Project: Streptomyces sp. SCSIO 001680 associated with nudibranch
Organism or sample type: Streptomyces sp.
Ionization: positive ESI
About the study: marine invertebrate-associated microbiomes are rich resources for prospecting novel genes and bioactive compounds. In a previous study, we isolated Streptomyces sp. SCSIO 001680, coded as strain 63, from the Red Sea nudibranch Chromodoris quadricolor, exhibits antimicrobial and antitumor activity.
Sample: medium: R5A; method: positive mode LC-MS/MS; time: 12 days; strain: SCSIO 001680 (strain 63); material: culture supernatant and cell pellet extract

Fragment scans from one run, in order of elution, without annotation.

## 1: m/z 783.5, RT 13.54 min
109.1 23
123.1 23
137.1 58
139.1 21
179.2 25
263.2 100
331.2 38
363.2 20
407.2 29
593.3 22
625.4 26
657.4 23
721.5 33
783.5 31

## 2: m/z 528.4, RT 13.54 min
156.1 17
172.1 12
173.1 7
174.1 6
182.1 6
194.1 6
196.2 17
210.2 13
212.1 30
226.2 9
322.2 8
492.3 7
510.3 18
528.4 100

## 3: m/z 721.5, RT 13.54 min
109.1 37
123.2 53
135.1 23
137.1 80
139.1 29
149.2 37
179.2 58
263.2 100
331.2 80
363.2 33
593.3 27
625.4 31
657.4 25
721.5 35

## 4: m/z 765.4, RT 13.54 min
71.1 9
109.2 14
123.1 18
135.1 10
137.1 52
139.1 17
149.2 20
179.2 20
263.2 100
331.2 24
343.2 9
439.2 16
703.4 10
765.4 24

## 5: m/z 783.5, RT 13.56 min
109.1 23
123.1 24
137.1 57
139.1 20
179.2 24
263.2 100
331.2 39
363.2 20
407.2 30
593.3 24
625.4 28
657.4 24
721.5 35
783.5 32

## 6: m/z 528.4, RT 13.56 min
156.1 21
158.2 7
172.1 15
174.1 8
182.1 7
194.1 7
196.2 21
210.2 13
212.1 35
226.2 12
322.2 8
492.3 7
510.3 18
528.3 100

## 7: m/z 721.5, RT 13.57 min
99.1 28
109.2 37
123.1 48
137.1 73
139.1 31
149.2 40
179.2 58
263.2 100
331.2 77
363.2 33
593.3 30
625.4 31
657.4 27
721.5 34

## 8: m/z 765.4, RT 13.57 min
71.1 9
109.2 14
123.2 18
137.1 52
139.1 12
149.2 16
179.2 21
183.1 9
263.2 100
331.2 21
439.2 14
471.3 10
703.4 16
765.4 20

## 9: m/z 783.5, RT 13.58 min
109.1 23
123.1 24
137.1 60
139.1 20
179.2 25
263.2 100
331.2 38
363.2 20
407.2 29
593.3 23
625.4 28
657.4 24
721.5 35
783.5 33

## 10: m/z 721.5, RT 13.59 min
99.1 25
109.1 37
123.1 50
137.1 75
139.1 25
149.2 36
179.2 52
263.2 100
331.2 83
363.2 31
593.3 30
625.4 28
657.4 29
721.4 35

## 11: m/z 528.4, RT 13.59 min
105.1 7
156.1 24
168.1 6
172.1 17
174.1 9
182.1 8
194.1 9
196.2 24
210.2 18
212.1 41
226.2 11
324.2 8
510.3 19
528.4 100

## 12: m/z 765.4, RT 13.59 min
109.2 13
123.1 16
137.1 52
139.1 13
149.2 12
179.2 17
245.2 9
263.2 100
331.2 21
407.2 12
439.2 13
471.3 10
703.4 17
765.4 25

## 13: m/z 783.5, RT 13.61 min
109.1 23
123.1 23
137.1 57
139.1 21
179.2 25
263.2 100
331.2 38
407.2 29
593.3 24
625.4 28
657.4 25
689.4 20
721.5 37
783.5 33

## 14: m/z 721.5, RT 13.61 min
99.1 26
109.1 35
123.1 51
137.1 76
139.1 27
149.2 34
179.2 57
263.2 100
331.2 87
363.2 33
593.3 29
625.4 32
657.4 28
721.4 38

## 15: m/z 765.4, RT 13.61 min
109.2 14
123.1 15
137.1 48
139.1 13
149.2 13
151.1 12
179.2 15
183.1 9
263.2 100
331.2 21
407.2 10
439.2 14
703.4 12
765.4 21

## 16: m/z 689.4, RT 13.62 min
71.1 20
109.1 41
111.2 20
123.1 52
135.1 20
137.1 57
139.1 27
149.2 51
179.2 76
263.2 100
331.2 91
363.2 28
593.3 23
625.4 23

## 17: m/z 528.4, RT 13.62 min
81.2 5
105.1 8
156.1 25
172.1 26
174.1 8
182.1 9
196.2 26
212.1 34
226.2 11
510.3 19
528.4 100

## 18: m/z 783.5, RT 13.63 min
109.1 24
123.1 24
137.1 57
139.1 20
179.2 24
263.2 100
331.2 38
363.2 20
407.2 29
593.3 24
625.4 28
657.4 25
721.5 37
783.5 33

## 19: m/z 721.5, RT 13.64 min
109.1 34
123.1 47
137.1 70
139.1 28
149.2 38
179.2 52
263.2 100
331.2 83
363.2 34
593.3 31
625.4 32
657.4 27
689.4 25
721.5 34

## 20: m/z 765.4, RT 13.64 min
71.1 10
109.2 15
123.2 18
137.1 54
139.1 14
149.2 15
151.1 11
179.2 20
263.2 100
331.2 21
343.2 10
407.2 14
439.2 15
765.4 20

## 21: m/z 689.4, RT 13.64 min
71.1 23
109.1 41
111.2 18
123.1 48
135.1 22
137.1 56
139.1 23
149.2 49
179.2 65
263.2 100
331.2 98
363.2 24
593.3 21
625.4 23

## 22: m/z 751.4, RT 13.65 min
71.1 18
109.2 18
123.2 18
137.1 40
139.1 23
149.2 29
153.1 11
179.2 20
183.1 10
191.2 10
263.2 100
331.2 26
407.2 23
659.4 10

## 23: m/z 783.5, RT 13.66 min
109.1 23
123.1 24
137.1 57
179.2 24
263.2 100
331.2 39
363.2 20
407.2 30
593.3 24
625.4 29
657.4 25
689.4 21
721.5 38
783.5 33

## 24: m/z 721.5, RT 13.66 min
109.2 34
123.2 52
137.1 76
139.1 27
149.2 35
179.2 58
263.2 100
331.2 89
363.2 31
593.3 31
625.4 32
657.4 30
689.4 27
721.5 39

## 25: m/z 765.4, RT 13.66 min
71.1 10
109.2 16
123.1 16
137.1 48
139.1 13
149.2 17
179.2 17
263.2 100
331.2 22
343.2 8
407.2 11
439.2 14
471.3 10
765.4 20

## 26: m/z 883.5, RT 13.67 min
97.1 32
109.1 97
129.2 57
137.1 36
153.1 100
179.2 51
223.2 44
263.2 84
331.2 38
391.3 46
393.2 39
425.2 38
737.4 34
883.5 32

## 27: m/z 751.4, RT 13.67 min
71.1 11
109.1 17
123.1 17
137.1 39
139.1 22
149.2 24
153.1 11
179.2 25
183.1 10
191.2 9
263.2 100
331.2 25
407.2 18
659.4 9

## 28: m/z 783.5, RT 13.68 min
109.1 23
123.1 24
137.1 57
179.2 24
263.2 100
331.2 39
363.2 20
407.2 29
593.3 24
625.4 29
657.4 25
689.4 21
721.5 38
783.5 34

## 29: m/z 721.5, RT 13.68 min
99.1 22
109.2 32
123.1 47
137.1 67
139.1 25
149.2 33
179.2 53
263.2 100
331.2 82
363.2 35
593.3 30
625.4 30
657.4 26
721.4 31

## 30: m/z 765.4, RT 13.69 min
109.2 13
123.2 18
125.2 8
137.1 48
139.1 14
149.2 14
179.2 17
263.2 100
331.2 21
343.2 9
375.2 8
439.2 15
471.3 9
765.4 18

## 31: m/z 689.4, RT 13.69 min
71.1 26
109.1 36
123.2 47
135.1 21
137.1 51
139.1 25
149.2 46
151.2 14
179.2 65
263.2 100
331.2 89
363.2 23
593.3 19
625.4 23

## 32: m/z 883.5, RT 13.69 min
97.1 38
109.1 85
129.2 62
137.1 48
153.1 97
179.2 57
223.2 43
263.2 100
331.2 51
391.3 53
407.2 34
425.2 37
737.4 40
883.5 38

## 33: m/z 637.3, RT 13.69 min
83.1 4
133.2 2
147.2 19
163.1 4
189.2 3
239.1 10
261.0 3
337.0 68
393.1 49
469.1 8
525.2 21
581.2 27
637.3 100

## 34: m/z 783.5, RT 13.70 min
109.1 23
123.1 23
137.1 56
179.2 24
263.2 100
331.2 39
363.2 21
407.2 30
593.3 24
625.4 29
657.4 26
689.4 21
721.5 38
783.5 35

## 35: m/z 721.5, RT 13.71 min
109.1 33
123.1 48
137.1 69
139.1 25
149.2 37
179.2 57
263.2 100
331.2 88
363.2 34
593.3 29
625.4 31
657.4 30
689.4 26
721.4 36

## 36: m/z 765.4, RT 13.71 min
71.1 10
109.2 16
123.1 18
137.1 56
139.1 14
149.2 18
151.1 9
179.2 17
263.2 100
331.2 21
407.2 11
439.2 12
471.3 8
765.4 20

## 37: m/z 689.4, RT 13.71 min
71.1 21
109.1 29
111.2 18
123.1 40
135.1 19
137.1 56
139.1 25
149.2 49
179.2 59
263.2 100
331.2 86
363.2 22
593.3 18
625.4 22

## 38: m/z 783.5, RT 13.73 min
109.1 23
123.1 23
137.1 57
179.2 24
263.2 100
331.2 39
363.2 20
407.2 29
593.3 25
625.4 30
657.4 25
689.4 21
721.5 38
783.5 35

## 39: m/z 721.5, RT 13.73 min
99.1 24
109.2 35
123.1 46
137.1 75
139.1 26
149.2 37
179.2 62
263.2 100
331.2 82
363.2 36
593.3 33
625.4 30
657.4 30
721.4 35

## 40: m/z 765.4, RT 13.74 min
71.1 10
109.2 16
123.1 19
137.1 53
139.1 14
149.2 14
179.2 20
263.2 100
331.2 20
407.2 11
439.2 15
471.3 9
733.4 8
765.4 19

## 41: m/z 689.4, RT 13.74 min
71.1 24
109.1 37
111.2 24
123.1 46
135.1 22
137.1 61
139.1 25
149.2 59
179.2 73
263.2 100
331.2 85
363.2 22
593.3 18
625.4 21

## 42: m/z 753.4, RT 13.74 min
109.1 20
123.2 25
137.1 100
139.1 16
149.2 41
153.1 33
263.2 29
265.2 18
285.2 15
303.2 38
415.3 17
595.4 31
659.4 43
721.4 22

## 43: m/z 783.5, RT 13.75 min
109.1 23
123.1 24
137.1 58
179.2 24
263.2 100
331.2 39
363.2 20
407.2 29
593.3 24
625.4 30
657.4 26
689.4 21
721.5 38
783.5 35

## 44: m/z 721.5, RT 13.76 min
109.2 33
123.1 53
137.1 74
139.1 29
149.2 38
179.2 56
263.2 100
331.2 84
363.2 36
593.3 31
625.4 32
657.4 30
689.4 25
721.4 38

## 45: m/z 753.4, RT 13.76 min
109.1 22
123.1 26
137.1 100
149.2 38
153.1 34
263.2 29
265.2 18
303.2 40
415.3 21
595.4 28
627.4 18
659.4 47
703.4 18
721.4 20

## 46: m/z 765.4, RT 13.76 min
71.1 10
109.1 14
123.1 17
137.1 51
139.1 15
149.2 15
179.2 18
263.2 100
331.2 24
375.2 9
407.2 12
439.2 13
471.3 8
765.4 19

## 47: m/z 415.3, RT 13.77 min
81.2 6
95.2 14
107.2 12
121.2 8
139.1 100
147.2 5
415.3 69

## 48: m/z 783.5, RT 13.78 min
109.1 22
123.1 23
137.1 56
179.2 23
263.2 100
331.2 38
363.2 20
407.2 28
593.3 25
625.4 30
657.4 26
689.4 21
721.5 40
783.5 35

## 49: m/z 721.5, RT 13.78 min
99.1 25
109.1 36
123.1 52
137.1 74
139.1 29
149.2 36
179.2 53
263.2 100
331.2 89
363.2 36
593.3 30
625.4 32
657.4 32
721.4 39

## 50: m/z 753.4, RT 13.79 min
71.1 15
109.1 17
123.1 16
135.1 7
137.1 35
139.1 22
149.2 17
179.2 17
183.1 8
191.2 8
263.2 100
331.2 20
375.2 11
407.2 16

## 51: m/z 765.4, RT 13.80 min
71.1 10
109.2 15
123.2 16
137.1 50
139.1 14
149.2 17
151.1 9
179.2 19
263.2 100
331.2 22
407.2 10
439.2 13
471.3 9
765.4 16

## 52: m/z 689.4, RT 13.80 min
71.1 21
109.1 38
111.2 25
123.1 42
135.1 22
137.1 55
139.1 25
149.2 52
179.2 71
263.2 100
331.2 88
363.2 21
593.3 20
625.4 23

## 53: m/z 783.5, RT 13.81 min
109.1 23
123.1 24
137.1 58
139.1 20
179.2 24
263.2 100
331.2 39
407.2 29
593.3 25
625.4 30
657.4 26
689.4 22
721.5 39
783.5 35

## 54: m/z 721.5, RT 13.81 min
109.2 34
123.1 52
137.1 71
139.1 28
149.2 35
179.2 55
263.2 100
331.2 84
363.2 36
593.3 33
625.4 32
657.4 33
689.4 23
721.4 38

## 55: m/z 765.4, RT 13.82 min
71.1 8
109.2 13
123.2 18
137.1 54
139.1 15
149.2 16
179.2 17
263.2 100
331.2 24
375.2 9
407.2 10
439.2 14
471.3 10
765.4 19

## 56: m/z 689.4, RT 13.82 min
71.1 21
109.1 33
111.2 18
123.1 48
135.1 21
137.1 50
139.1 28
149.2 40
179.2 52
263.2 100
331.2 78
363.2 19
593.3 19
625.4 23

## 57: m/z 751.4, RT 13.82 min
71.1 14
97.1 5
109.2 14
123.1 11
137.1 27
139.1 20
149.2 16
179.2 13
183.1 7
263.2 100
331.2 23
375.2 11
407.2 16
669.4 6

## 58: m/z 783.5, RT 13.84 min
109.1 23
123.1 24
137.1 57
139.1 20
179.2 24
263.2 100
331.2 38
407.2 29
593.3 24
625.4 29
657.4 25
689.4 21
721.5 38
783.5 34

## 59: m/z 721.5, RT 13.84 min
99.1 28
109.2 36
123.1 50
137.1 77
139.1 28
149.2 39
179.2 62
263.2 100
331.2 91
363.2 35
593.3 34
625.4 32
657.4 29
721.5 37

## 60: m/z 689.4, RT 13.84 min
71.1 27
109.1 41
111.2 26
123.1 46
135.1 22
137.1 61
139.1 26
149.2 51
179.2 72
263.2 100
331.2 90
363.2 23
593.3 17
625.4 20

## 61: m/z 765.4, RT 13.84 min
71.1 8
109.2 13
123.2 20
137.1 54
139.1 13
149.2 18
179.2 23
263.2 100
331.2 21
343.2 7
375.2 10
439.2 13
471.3 10
765.4 18

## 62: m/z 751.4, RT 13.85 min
71.1 10
109.2 17
123.2 14
135.1 9
137.1 27
139.1 18
149.2 18
159.2 8
179.2 16
191.2 11
263.2 100
331.2 28
375.2 16
407.2 17

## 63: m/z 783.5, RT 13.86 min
109.1 23
123.1 23
137.1 57
179.2 24
263.2 100
331.2 38
363.2 20
407.2 29
593.3 25
625.4 29
657.4 25
689.4 21
721.5 38
783.5 34

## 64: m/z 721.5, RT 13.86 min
99.1 26
109.1 33
123.1 50
137.1 72
139.1 30
149.2 36
179.2 60
263.2 100
331.2 79
363.2 33
593.3 31
625.4 29
657.4 26
721.4 31

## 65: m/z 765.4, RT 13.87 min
71.1 11
109.2 17
123.1 15
135.1 7
137.1 54
139.1 14
149.2 16
179.2 17
263.2 100
331.2 20
375.2 10
407.2 11
439.2 12
765.4 19

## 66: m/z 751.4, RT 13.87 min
71.1 9
109.1 18
123.1 18
137.1 29
139.1 18
149.2 13
159.2 5
179.2 14
191.2 7
263.2 100
331.2 25
375.2 12
407.2 17
593.3 5

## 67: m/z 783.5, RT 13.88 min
109.1 22
123.1 24
137.1 57
139.1 20
179.2 24
263.2 100
331.2 39
407.2 30
593.3 24
625.4 30
657.4 25
689.4 21
721.5 38
783.5 34

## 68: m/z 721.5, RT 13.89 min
109.2 33
123.1 54
137.1 73
139.1 27
149.2 37
179.2 60
263.2 100
331.2 82
363.2 35
593.3 34
625.4 33
657.4 28
689.4 23
721.4 38

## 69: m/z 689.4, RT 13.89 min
71.1 22
109.1 39
123.1 44
135.1 19
137.1 54
139.1 33
149.2 56
153.1 16
179.2 70
263.2 100
331.2 90
363.2 23
593.3 22
625.4 27

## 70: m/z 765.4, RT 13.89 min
71.1 11
109.2 15
123.2 19
125.2 9
135.1 9
137.1 56
139.1 16
149.2 17
179.2 16
263.2 100
331.2 22
375.2 10
439.2 13
765.4 19

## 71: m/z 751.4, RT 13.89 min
71.1 12
109.2 13
123.1 17
135.1 6
137.1 25
139.1 18
149.2 15
179.2 18
191.2 8
203.2 6
245.2 6
263.2 100
331.2 27
407.2 15

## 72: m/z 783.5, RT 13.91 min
109.1 22
123.1 23
137.1 57
179.2 23
263.2 100
331.2 38
363.2 20
407.2 29
593.3 24
625.4 30
657.4 25
689.4 22
721.5 39
783.5 35

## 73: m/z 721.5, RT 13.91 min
99.1 25
109.2 34
123.1 52
137.1 72
139.1 28
149.2 36
179.2 59
263.2 100
331.2 82
363.2 34
593.3 28
625.4 34
657.4 28
721.5 33

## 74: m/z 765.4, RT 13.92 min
71.1 11
109.2 15
123.2 19
125.2 9
137.1 58
139.1 16
149.2 18
179.2 22
183.1 10
263.2 100
331.2 24
439.2 14
471.3 10
765.4 20

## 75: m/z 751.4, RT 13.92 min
71.1 15
109.2 16
123.1 17
137.1 24
139.1 19
149.2 18
155.1 5
179.2 16
191.2 8
203.2 4
263.2 100
331.2 29
407.2 20
669.4 7

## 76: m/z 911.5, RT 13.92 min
85.2 25
97.1 26
123.1 29
129.2 59
137.1 85
139.1 27
179.2 24
263.2 100
331.2 33
391.3 35
407.2 32
849.5 21
893.5 24
911.5 49

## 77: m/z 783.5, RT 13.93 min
109.1 23
123.1 24
137.1 56
179.2 24
263.2 100
331.2 39
363.2 20
407.2 29
593.3 25
625.4 30
657.4 26
689.4 21
721.5 39
783.5 36

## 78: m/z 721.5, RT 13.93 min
99.1 25
109.2 35
123.1 53
137.1 75
139.1 28
149.2 39
179.2 55
263.2 100
331.2 80
363.2 32
593.3 28
625.4 28
657.4 28
721.5 34

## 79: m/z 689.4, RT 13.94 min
71.1 25
109.1 36
111.2 20
123.1 48
135.1 23
137.1 52
139.1 24
149.2 48
179.2 63
263.2 100
331.2 92
363.2 23
593.3 17
625.4 20

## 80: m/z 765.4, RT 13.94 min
71.1 9
109.2 16
123.1 17
135.1 9
137.1 58
139.1 15
149.2 17
179.2 25
263.2 100
331.2 26
407.2 14
439.2 16
471.3 10
765.4 19

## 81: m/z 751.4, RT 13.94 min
71.1 10
109.2 16
123.2 15
135.1 6
137.1 25
139.1 17
149.2 15
179.2 18
191.2 7
245.2 8
263.2 100
331.2 22
407.2 19
669.4 6

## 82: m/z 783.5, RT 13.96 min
109.1 22
123.1 23
137.1 55
139.1 20
179.2 23
263.2 100
331.2 38
407.2 29
593.3 25
625.4 30
657.4 26
689.4 21
721.5 39
783.5 35

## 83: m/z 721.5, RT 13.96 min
99.1 27
109.1 37
123.1 51
137.1 75
139.1 27
149.2 38
179.2 58
263.2 100
331.2 84
363.2 34
593.3 34
625.4 32
657.4 31
721.4 39

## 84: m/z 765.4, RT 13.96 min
71.1 10
109.2 16
123.2 21
135.1 8
137.1 56
139.1 18
149.2 16
151.1 10
179.2 20
263.2 100
331.2 21
375.2 9
439.2 11
765.4 20

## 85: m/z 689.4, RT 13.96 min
71.1 21
109.1 33
123.1 40
135.1 20
137.1 48
139.1 27
149.2 40
153.1 13
179.2 61
263.2 100
331.2 82
363.2 25
593.3 19
625.4 21

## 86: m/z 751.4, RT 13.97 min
71.1 10
109.2 15
123.2 15
137.1 29
139.1 19
149.2 17
179.2 17
203.2 4
263.2 100
331.2 27
375.2 12
407.2 20
593.4 5
669.4 8

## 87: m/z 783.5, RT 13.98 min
109.1 23
123.1 23
137.1 57
139.1 21
179.2 23
263.2 100
331.2 39
407.2 30
593.3 25
625.4 30
657.4 27
689.4 22
721.5 40
783.5 37

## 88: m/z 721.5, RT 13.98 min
99.1 24
109.2 33
123.1 52
137.1 73
139.1 27
149.2 35
179.2 59
263.2 100
331.2 87
363.2 37
593.3 30
625.4 32
657.4 28
721.5 38

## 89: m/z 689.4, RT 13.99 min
71.1 22
109.1 34
111.2 18
123.1 45
135.1 18
137.1 50
139.1 25
149.2 41
179.2 67
263.2 100
331.2 90
363.2 21
593.3 18
625.4 24

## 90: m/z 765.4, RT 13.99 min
71.1 9
109.1 14
123.1 15
137.1 58
139.1 14
149.2 19
151.1 9
179.2 23
263.2 100
331.2 25
407.2 11
439.2 13
471.3 10
765.4 19

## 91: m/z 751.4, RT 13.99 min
71.1 14
97.1 6
109.2 16
123.2 18
137.1 27
139.1 17
149.2 16
159.2 6
179.2 16
191.2 8
263.2 100
331.2 24
375.2 13
407.2 20
